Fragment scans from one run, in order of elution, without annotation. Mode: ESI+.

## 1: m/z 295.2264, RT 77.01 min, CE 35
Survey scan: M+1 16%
#1 Peak: 277.213 / 100
#2 Peak: 171.011 / 8
#3 Peak: 259.276 / 6
#4 Peak: 211.185 / 5
#5 Peak: 225.165 / 2
#6 Peak: 193.159 / 2

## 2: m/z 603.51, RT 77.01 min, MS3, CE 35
#1 Peak: 265.340 / 100
#2 Peak: 319.297 / 58
#3 Peak: 529.628 / 36
#4 Peak: 227.220 / 34
#5 Peak: 262.942 / 31
#6 Peak: 389.645 / 26
#7 Peak: 263.560 / 20
#8 Peak: 254.951 / 19
#9 Peak: 177.158 / 16
#10 Peak: 341.402 / 15

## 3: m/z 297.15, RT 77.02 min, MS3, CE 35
#1 Peak: 279.278 / 100
#2 Peak: 261.392 / 8

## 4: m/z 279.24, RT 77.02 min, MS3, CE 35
#1 Peak: 261.326 / 100
#2 Peak: 243.154 / 54
#3 Peak: 122.857 / 24
#4 Peak: 161.092 / 21
#5 Peak: 201.019 / 18
#6 Peak: 195.280 / 17
#7 Peak: 177.284 / 16
#8 Peak: 95.049 / 12
#9 Peak: 146.878 / 12
#10 Peak: 190.995 / 11

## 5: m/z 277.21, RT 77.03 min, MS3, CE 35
#1 Peak: 259.279 / 100
#2 Peak: 241.231 / 55
#3 Peak: 221.240 / 37
#4 Peak: 134.947 / 35
#5 Peak: 235.166 / 31
#6 Peak: 194.988 / 26
#7 Peak: 151.197 / 26
#8 Peak: 161.131 / 25
#9 Peak: 207.220 / 25
#10 Peak: 149.059 / 25

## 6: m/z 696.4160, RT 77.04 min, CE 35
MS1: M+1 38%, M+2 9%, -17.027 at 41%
#1 Peak: 355.124 / 100
#2 Peak: 337.199 / 52
#3 Peak: 516.828 / 38
#4 Peak: 661.467 / 30
#5 Peak: 499.272 / 27
#6 Peak: 678.601 / 18
#7 Peak: 263.178 / 10
#8 Peak: 517.489 / 8
#9 Peak: 606.379 / 7
#10 Peak: 538.492 / 7

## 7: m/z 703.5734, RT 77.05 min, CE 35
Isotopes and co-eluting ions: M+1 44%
#1 Peak: 686.476 / 100
#2 Peak: 687.573 / 45
#3 Peak: 653.920 / 8
#4 Peak: 627.560 / 8
#5 Peak: 540.468 / 8
#6 Peak: 542.696 / 6
#7 Peak: 691.024 / 6
#8 Peak: 563.204 / 4
#9 Peak: 615.785 / 4
#10 Peak: 281.749 / 3

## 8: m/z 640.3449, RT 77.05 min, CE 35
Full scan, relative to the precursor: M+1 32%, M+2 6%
#1 Peak: 622.242 / 100
#2 Peak: 604.339 / 27
#3 Peak: 556.251 / 21
#4 Peak: 586.375 / 7
#5 Peak: 544.252 / 6
#6 Peak: 538.538 / 3

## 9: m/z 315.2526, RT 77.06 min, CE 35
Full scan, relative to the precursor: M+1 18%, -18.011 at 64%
#1 Peak: 297.135 / 100
#2 Peak: 279.204 / 36
#3 Peak: 185.057 / 5
#4 Peak: 261.323 / 2

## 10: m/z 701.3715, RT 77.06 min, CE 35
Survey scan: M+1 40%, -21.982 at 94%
#1 Peak: 539.450 / 100
#2 Peak: 540.407 / 18
#3 Peak: 683.309 / 2

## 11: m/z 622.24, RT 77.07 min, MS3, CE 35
#1 Peak: 604.331 / 100
#2 Peak: 556.309 / 45
#3 Peak: 337.342 / 26
#4 Peak: 586.342 / 20
#5 Peak: 285.941 / 15
#6 Peak: 538.291 / 14
#7 Peak: 568.413 / 9
#8 Peak: 544.193 / 8
#9 Peak: 526.090 / 4
#10 Peak: 188.225 / 3

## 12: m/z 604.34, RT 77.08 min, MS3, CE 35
#1 Peak: 538.412 / 100
#2 Peak: 568.291 / 47
#3 Peak: 556.232 / 33
#4 Peak: 586.239 / 29
#5 Peak: 188.039 / 21
#6 Peak: 526.215 / 21
#7 Peak: 337.308 / 15
#8 Peak: 489.165 / 13
#9 Peak: 488.405 / 4

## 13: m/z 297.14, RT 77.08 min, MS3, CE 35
#1 Peak: 279.195 / 100
#2 Peak: 261.232 / 7
#3 Peak: 170.901 / 3
#4 Peak: 243.231 / 3

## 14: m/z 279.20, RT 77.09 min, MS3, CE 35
#1 Peak: 261.183 / 100
#2 Peak: 243.237 / 63
#3 Peak: 209.052 / 39
#4 Peak: 151.009 / 26
#5 Peak: 223.182 / 23
#6 Peak: 177.282 / 18
#7 Peak: 173.098 / 16
#8 Peak: 195.117 / 14
#9 Peak: 191.264 / 12
#10 Peak: 163.034 / 11

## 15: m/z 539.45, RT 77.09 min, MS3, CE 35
#1 Peak: 259.148 / 100
#2 Peak: 377.302 / 82
#3 Peak: 378.409 / 63
#4 Peak: 521.473 / 50
#5 Peak: 277.361 / 18
#6 Peak: 202.983 / 13
#7 Peak: 185.093 / 11
#8 Peak: 320.853 / 11
#9 Peak: 449.282 / 5

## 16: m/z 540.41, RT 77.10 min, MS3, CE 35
#1 Peak: 378.305 / 100
#2 Peak: 259.820 / 85
#3 Peak: 184.810 / 18

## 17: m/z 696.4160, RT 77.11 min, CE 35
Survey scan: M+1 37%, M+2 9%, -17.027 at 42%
#1 Peak: 355.172 / 100
#2 Peak: 516.846 / 55
#3 Peak: 678.459 / 25
#4 Peak: 337.220 / 23
#5 Peak: 263.274 / 19
#6 Peak: 499.428 / 18
#7 Peak: 661.224 / 16
#8 Peak: 515.835 / 5
#9 Peak: 677.091 / 4
#10 Peak: 324.956 / 3

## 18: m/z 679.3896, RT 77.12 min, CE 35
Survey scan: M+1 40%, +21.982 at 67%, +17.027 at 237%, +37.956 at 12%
#1 Peak: 367.198 / 100
#2 Peak: 365.359 / 62
#3 Peak: 637.195 / 50
#4 Peak: 499.772 / 49
#5 Peak: 669.964 / 47
#6 Peak: 652.264 / 42
#7 Peak: 618.857 / 35
#8 Peak: 498.859 / 34
#9 Peak: 563.078 / 32
#10 Peak: 545.121 / 25

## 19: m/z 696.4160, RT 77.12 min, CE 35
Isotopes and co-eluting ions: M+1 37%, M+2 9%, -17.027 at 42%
#1 Peak: 355.137 / 100
#2 Peak: 517.254 / 53
#3 Peak: 678.568 / 37
#4 Peak: 516.429 / 29
#5 Peak: 245.081 / 26
#6 Peak: 356.341 / 26
#7 Peak: 661.061 / 26
#8 Peak: 662.251 / 24
#9 Peak: 679.675 / 23
#10 Peak: 518.101 / 17

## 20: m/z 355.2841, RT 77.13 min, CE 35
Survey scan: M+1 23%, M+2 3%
#1 Peak: 263.152 / 100
#2 Peak: 337.385 / 96
#3 Peak: 245.298 / 38
#4 Peak: 281.199 / 24
#5 Peak: 265.204 / 20
#6 Peak: 247.171 / 8
#7 Peak: 336.682 / 7
#8 Peak: 319.371 / 6
#9 Peak: 313.253 / 3
#10 Peak: 283.107 / 2

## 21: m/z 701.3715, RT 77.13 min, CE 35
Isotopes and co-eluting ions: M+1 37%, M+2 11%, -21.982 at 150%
#1 Peak: 539.436 / 100
#2 Peak: 540.543 / 17
#3 Peak: 347.175 / 2

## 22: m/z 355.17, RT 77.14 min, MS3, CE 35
#1 Peak: 337.340 / 100
#2 Peak: 263.125 / 76
#3 Peak: 247.205 / 31
#4 Peak: 281.237 / 29
#5 Peak: 245.286 / 18
#6 Peak: 265.073 / 15
#7 Peak: 319.237 / 3
#8 Peak: 179.052 / 3
#9 Peak: 283.397 / 3
#10 Peak: 154.837 / 2

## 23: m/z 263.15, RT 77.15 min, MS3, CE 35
#1 Peak: 245.161 / 100
#2 Peak: 165.080 / 8
#3 Peak: 151.111 / 5
#4 Peak: 149.084 / 4
#5 Peak: 163.137 / 4
#6 Peak: 216.970 / 4
#7 Peak: 134.842 / 4
#8 Peak: 177.323 / 3
#9 Peak: 141.016 / 3
#10 Peak: 109.004 / 3

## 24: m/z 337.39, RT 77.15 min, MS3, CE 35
#1 Peak: 245.162 / 100
#2 Peak: 263.327 / 65
#3 Peak: 319.274 / 42
#4 Peak: 181.207 / 15
#5 Peak: 121.098 / 14
#6 Peak: 231.058 / 11
#7 Peak: 261.384 / 11
#8 Peak: 179.077 / 9
#9 Peak: 281.317 / 8
#10 Peak: 166.972 / 8

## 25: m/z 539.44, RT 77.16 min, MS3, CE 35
#1 Peak: 377.102 / 100
#2 Peak: 259.182 / 97
#3 Peak: 521.634 / 77
#4 Peak: 185.042 / 14
#5 Peak: 205.188 / 12
#6 Peak: 225.412 / 11

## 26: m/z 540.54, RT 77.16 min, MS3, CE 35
#1 Peak: 529.535 / 100
#2 Peak: 522.370 / 73

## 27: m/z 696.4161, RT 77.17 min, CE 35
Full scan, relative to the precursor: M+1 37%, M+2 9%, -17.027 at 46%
#1 Peak: 355.159 / 100
#2 Peak: 516.706 / 39
#3 Peak: 678.574 / 19
#4 Peak: 499.257 / 16
#5 Peak: 337.372 / 16
#6 Peak: 263.244 / 11
#7 Peak: 661.486 / 10
#8 Peak: 515.989 / 5
#9 Peak: 664.453 / 4
#10 Peak: 463.285 / 4

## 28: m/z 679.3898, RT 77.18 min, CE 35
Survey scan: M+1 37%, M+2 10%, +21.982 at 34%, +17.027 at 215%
#1 Peak: 661.570 / 100
#2 Peak: 637.331 / 73
#3 Peak: 619.644 / 46
#4 Peak: 642.855 / 44
#5 Peak: 670.013 / 39
#6 Peak: 353.178 / 38
#7 Peak: 365.168 / 36
#8 Peak: 517.313 / 33
#9 Peak: 660.781 / 29
#10 Peak: 537.436 / 27

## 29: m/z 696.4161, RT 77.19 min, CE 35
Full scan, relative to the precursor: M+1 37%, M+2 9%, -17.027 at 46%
#1 Peak: 516.855 / 100
#2 Peak: 518.172 / 96
#3 Peak: 662.065 / 79
#4 Peak: 356.251 / 78
#5 Peak: 451.392 / 70
#6 Peak: 355.166 / 70
#7 Peak: 371.191 / 64
#8 Peak: 679.074 / 57
#9 Peak: 637.623 / 49
#10 Peak: 615.498 / 49

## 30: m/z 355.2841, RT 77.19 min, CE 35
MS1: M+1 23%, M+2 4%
#1 Peak: 263.120 / 100
#2 Peak: 337.336 / 81
#3 Peak: 245.254 / 30
#4 Peak: 265.156 / 24
#5 Peak: 281.190 / 22
#6 Peak: 247.213 / 7
#7 Peak: 165.033 / 3
#8 Peak: 319.360 / 3
#9 Peak: 179.088 / 2
#10 Peak: 299.095 / 2

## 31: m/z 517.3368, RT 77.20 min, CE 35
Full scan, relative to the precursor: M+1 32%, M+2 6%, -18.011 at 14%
#1 Peak: 499.330 / 100
#2 Peak: 481.270 / 28
#3 Peak: 355.349 / 28
#4 Peak: 373.203 / 23
#5 Peak: 463.400 / 9
#6 Peak: 337.399 / 7
#7 Peak: 507.939 / 7
#8 Peak: 360.300 / 7
#9 Peak: 353.332 / 6
#10 Peak: 424.811 / 5

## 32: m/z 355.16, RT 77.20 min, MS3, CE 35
#1 Peak: 263.317 / 100
#2 Peak: 265.290 / 90
#3 Peak: 337.423 / 48
#4 Peak: 245.357 / 24
#5 Peak: 139.037 / 20
#6 Peak: 277.083 / 14
#7 Peak: 299.134 / 13
#8 Peak: 189.219 / 11
#9 Peak: 283.185 / 10
#10 Peak: 247.128 / 9

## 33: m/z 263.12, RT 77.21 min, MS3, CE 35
#1 Peak: 245.281 / 100
#2 Peak: 165.151 / 12
#3 Peak: 188.991 / 10
#4 Peak: 163.000 / 8
#5 Peak: 179.182 / 7
#6 Peak: 148.996 / 6
#7 Peak: 217.135 / 5
#8 Peak: 175.042 / 4
#9 Peak: 92.902 / 4
#10 Peak: 121.053 / 3

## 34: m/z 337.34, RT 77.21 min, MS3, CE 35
#1 Peak: 263.277 / 100
#2 Peak: 245.168 / 94
#3 Peak: 319.281 / 57
#4 Peak: 148.987 / 18
#5 Peak: 147.120 / 15
#6 Peak: 163.168 / 15
#7 Peak: 261.229 / 15
#8 Peak: 189.182 / 12
#9 Peak: 161.113 / 9
#10 Peak: 122.862 / 8

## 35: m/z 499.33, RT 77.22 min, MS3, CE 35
#1 Peak: 481.346 / 100
#2 Peak: 463.375 / 37
#3 Peak: 407.257 / 21
#4 Peak: 445.503 / 14
#5 Peak: 353.293 / 12
#6 Peak: 303.108 / 8
#7 Peak: 371.316 / 8
#8 Peak: 377.215 / 8
#9 Peak: 343.415 / 8
#10 Peak: 389.339 / 7

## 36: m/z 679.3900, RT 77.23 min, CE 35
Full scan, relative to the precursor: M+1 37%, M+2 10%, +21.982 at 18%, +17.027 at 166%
#1 Peak: 660.770 / 100
#2 Peak: 499.305 / 68
#3 Peak: 661.477 / 46
#4 Peak: 468.426 / 31
#5 Peak: 449.301 / 29
#6 Peak: 551.504 / 26
#7 Peak: 477.541 / 23
#8 Peak: 347.223 / 22
#9 Peak: 382.734 / 17
#10 Peak: 260.146 / 16

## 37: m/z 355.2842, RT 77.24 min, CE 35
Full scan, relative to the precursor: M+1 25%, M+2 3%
#1 Peak: 263.234 / 100
#2 Peak: 337.254 / 95
#3 Peak: 245.182 / 38
#4 Peak: 265.295 / 28
#5 Peak: 281.142 / 17
#6 Peak: 247.284 / 6
#7 Peak: 283.196 / 3
#8 Peak: 179.087 / 3
#9 Peak: 163.091 / 2
#10 Peak: 299.291 / 2

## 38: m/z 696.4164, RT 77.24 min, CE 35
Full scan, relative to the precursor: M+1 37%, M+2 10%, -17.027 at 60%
#1 Peak: 679.630 / 100
#2 Peak: 355.269 / 86
#3 Peak: 610.731 / 43
#4 Peak: 537.760 / 43
#5 Peak: 455.439 / 42
#6 Peak: 474.344 / 36
#7 Peak: 536.343 / 30
#8 Peak: 588.403 / 29
#9 Peak: 580.568 / 28
#10 Peak: 516.868 / 27

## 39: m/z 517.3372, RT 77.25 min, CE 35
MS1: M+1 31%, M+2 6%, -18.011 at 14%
#1 Peak: 499.421 / 100
#2 Peak: 373.259 / 33
#3 Peak: 355.250 / 26
#4 Peak: 481.450 / 12
#5 Peak: 360.297 / 7
#6 Peak: 337.359 / 6
#7 Peak: 498.700 / 6
#8 Peak: 463.381 / 6
#9 Peak: 263.099 / 4
#10 Peak: 407.259 / 4

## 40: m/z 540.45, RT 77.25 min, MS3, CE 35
#1 Peak: 378.487 / 100
#2 Peak: 430.100 / 89
#3 Peak: 260.044 / 68
#4 Peak: 344.474 / 41

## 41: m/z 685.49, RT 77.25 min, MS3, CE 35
#1 Peak: 626.349 / 100
#2 Peak: 502.602 / 39
#3 Peak: 667.078 / 29
#4 Peak: 280.226 / 13
#5 Peak: 659.082 / 10
#6 Peak: 447.533 / 3

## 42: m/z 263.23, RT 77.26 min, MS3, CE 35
#1 Peak: 245.202 / 100
#2 Peak: 165.045 / 9
#3 Peak: 134.957 / 6
#4 Peak: 189.213 / 5
#5 Peak: 123.135 / 4
#6 Peak: 121.072 / 3
#7 Peak: 149.141 / 3
#8 Peak: 163.011 / 3
#9 Peak: 153.034 / 3
#10 Peak: 175.106 / 2

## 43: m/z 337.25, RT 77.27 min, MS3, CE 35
#1 Peak: 263.197 / 100
#2 Peak: 245.237 / 68
#3 Peak: 319.332 / 32
#4 Peak: 149.130 / 14
#5 Peak: 175.153 / 11
#6 Peak: 121.164 / 10
#7 Peak: 163.132 / 9
#8 Peak: 243.217 / 9
#9 Peak: 151.105 / 7
#10 Peak: 181.062 / 5

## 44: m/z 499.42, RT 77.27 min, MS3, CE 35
#1 Peak: 481.222 / 100
#2 Peak: 463.326 / 32
#3 Peak: 407.456 / 26
#4 Peak: 445.445 / 26
#5 Peak: 389.148 / 9
#6 Peak: 371.514 / 7
#7 Peak: 249.187 / 6
#8 Peak: 299.477 / 6
#9 Peak: 353.227 / 4
#10 Peak: 439.487 / 4

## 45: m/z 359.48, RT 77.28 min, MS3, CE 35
#1 Peak: 278.506 / 100
#2 Peak: 321.315 / 17
#3 Peak: 228.152 / 13
#4 Peak: 195.911 / 9
#5 Peak: 255.644 / 8
#6 Peak: 279.355 / 8
#7 Peak: 275.271 / 7
#8 Peak: 203.011 / 7
#9 Peak: 147.055 / 5
#10 Peak: 350.698 / 5

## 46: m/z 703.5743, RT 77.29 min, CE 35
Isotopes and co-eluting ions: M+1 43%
#1 Peak: 540.407 / 100
#2 Peak: 685.538 / 66
#3 Peak: 541.515 / 36
#4 Peak: 539.425 / 25
#5 Peak: 542.490 / 4
#6 Peak: 626.515 / 3
#7 Peak: 593.471 / 2

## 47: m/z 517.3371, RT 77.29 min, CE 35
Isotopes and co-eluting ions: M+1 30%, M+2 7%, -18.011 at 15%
#1 Peak: 499.315 / 100
#2 Peak: 355.337 / 34
#3 Peak: 373.290 / 28
#4 Peak: 481.300 / 19
#5 Peak: 360.232 / 9
#6 Peak: 337.281 / 4
#7 Peak: 507.416 / 3
#8 Peak: 463.269 / 3
#9 Peak: 435.908 / 3
#10 Peak: 263.198 / 3

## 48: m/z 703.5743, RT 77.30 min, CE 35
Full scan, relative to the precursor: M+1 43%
#1 Peak: 686.581 / 100
#2 Peak: 616.900 / 55
#3 Peak: 542.441 / 31

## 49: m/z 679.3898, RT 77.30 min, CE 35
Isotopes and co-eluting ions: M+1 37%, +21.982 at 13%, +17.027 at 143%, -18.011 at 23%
#1 Peak: 662.460 / 100
#2 Peak: 545.993 / 19
#3 Peak: 282.195 / 13
#4 Peak: 618.248 / 10
#5 Peak: 543.246 / 7
#6 Peak: 550.422 / 4

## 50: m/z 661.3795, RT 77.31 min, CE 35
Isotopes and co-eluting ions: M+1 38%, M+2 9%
#1 Peak: 481.297 / 100
#2 Peak: 463.295 / 60
#3 Peak: 445.357 / 59
#4 Peak: 337.376 / 44
#5 Peak: 371.330 / 20
#6 Peak: 421.396 / 18
#7 Peak: 499.419 / 17
#8 Peak: 643.395 / 13
#9 Peak: 353.326 / 12
#10 Peak: 427.497 / 9

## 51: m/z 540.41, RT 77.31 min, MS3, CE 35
#1 Peak: 522.574 / 100
#2 Peak: 524.777 / 38
#3 Peak: 366.554 / 15

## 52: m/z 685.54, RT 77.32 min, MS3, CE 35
#1 Peak: 626.455 / 100
#2 Peak: 502.713 / 57
#3 Peak: 516.645 / 18
#4 Peak: 667.753 / 13
#5 Peak: 519.792 / 12
#6 Peak: 264.365 / 11
#7 Peak: 240.928 / 4

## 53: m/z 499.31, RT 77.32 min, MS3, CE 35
#1 Peak: 481.318 / 100
#2 Peak: 463.340 / 63
#3 Peak: 445.349 / 46
#4 Peak: 407.174 / 43
#5 Peak: 337.222 / 33
#6 Peak: 427.490 / 18
#7 Peak: 425.222 / 14
#8 Peak: 185.117 / 13
#9 Peak: 371.392 / 12
#10 Peak: 389.386 / 9

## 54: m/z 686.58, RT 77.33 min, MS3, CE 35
#1 Peak: 626.830 / 100
#2 Peak: 213.052 / 87
#3 Peak: 492.339 / 79
#4 Peak: 325.779 / 63
#5 Peak: 627.457 / 26

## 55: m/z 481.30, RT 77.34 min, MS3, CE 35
#1 Peak: 445.451 / 100
#2 Peak: 463.429 / 62
#3 Peak: 183.166 / 32
#4 Peak: 200.959 / 26
#5 Peak: 427.405 / 24
#6 Peak: 407.585 / 18
#7 Peak: 389.316 / 17
#8 Peak: 263.274 / 16
#9 Peak: 329.272 / 13
#10 Peak: 283.320 / 12

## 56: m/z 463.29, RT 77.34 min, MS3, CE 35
#1 Peak: 445.415 / 100
#2 Peak: 371.350 / 33
#3 Peak: 389.359 / 25
#4 Peak: 353.470 / 21
#5 Peak: 427.366 / 16
#6 Peak: 337.520 / 13
#7 Peak: 343.183 / 8
#8 Peak: 303.554 / 5
#9 Peak: 317.289 / 5
#10 Peak: 321.194 / 5

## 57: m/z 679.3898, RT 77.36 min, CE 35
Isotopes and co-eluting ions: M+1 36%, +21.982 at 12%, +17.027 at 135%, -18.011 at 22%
#1 Peak: 662.288 / 100
#2 Peak: 649.571 / 26
#3 Peak: 606.762 / 25
#4 Peak: 446.492 / 11
#5 Peak: 517.918 / 9
#6 Peak: 515.353 / 9
#7 Peak: 549.323 / 7
#8 Peak: 233.970 / 7
#9 Peak: 538.833 / 5
#10 Peak: 617.292 / 4

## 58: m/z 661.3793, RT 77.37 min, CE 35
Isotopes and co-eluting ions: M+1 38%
#1 Peak: 481.372 / 100
#2 Peak: 337.418 / 55
#3 Peak: 463.414 / 53
#4 Peak: 445.375 / 48
#5 Peak: 421.365 / 27
#6 Peak: 371.405 / 22
#7 Peak: 379.295 / 17
#8 Peak: 499.319 / 16
#9 Peak: 353.234 / 13
#10 Peak: 389.204 / 13

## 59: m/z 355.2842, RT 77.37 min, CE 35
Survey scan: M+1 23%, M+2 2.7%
#1 Peak: 264.169 / 100
#2 Peak: 338.307 / 90
#3 Peak: 263.143 / 43
#4 Peak: 246.237 / 33
#5 Peak: 337.401 / 32
#6 Peak: 282.169 / 27
#7 Peak: 245.151 / 19
#8 Peak: 281.103 / 10
#9 Peak: 248.190 / 6
#10 Peak: 265.318 / 6

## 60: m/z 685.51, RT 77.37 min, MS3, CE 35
#1 Peak: 626.383 / 100
#2 Peak: 502.473 / 30
#3 Peak: 264.178 / 15
#4 Peak: 537.183 / 8
#5 Peak: 333.786 / 3
#6 Peak: 278.202 / 2

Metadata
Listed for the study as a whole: food metagenome, blank sample
Instrument: LTQ-FT (Thermo Fisher Scientific)
This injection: organism: food metagenome; food: Bread
Dataset: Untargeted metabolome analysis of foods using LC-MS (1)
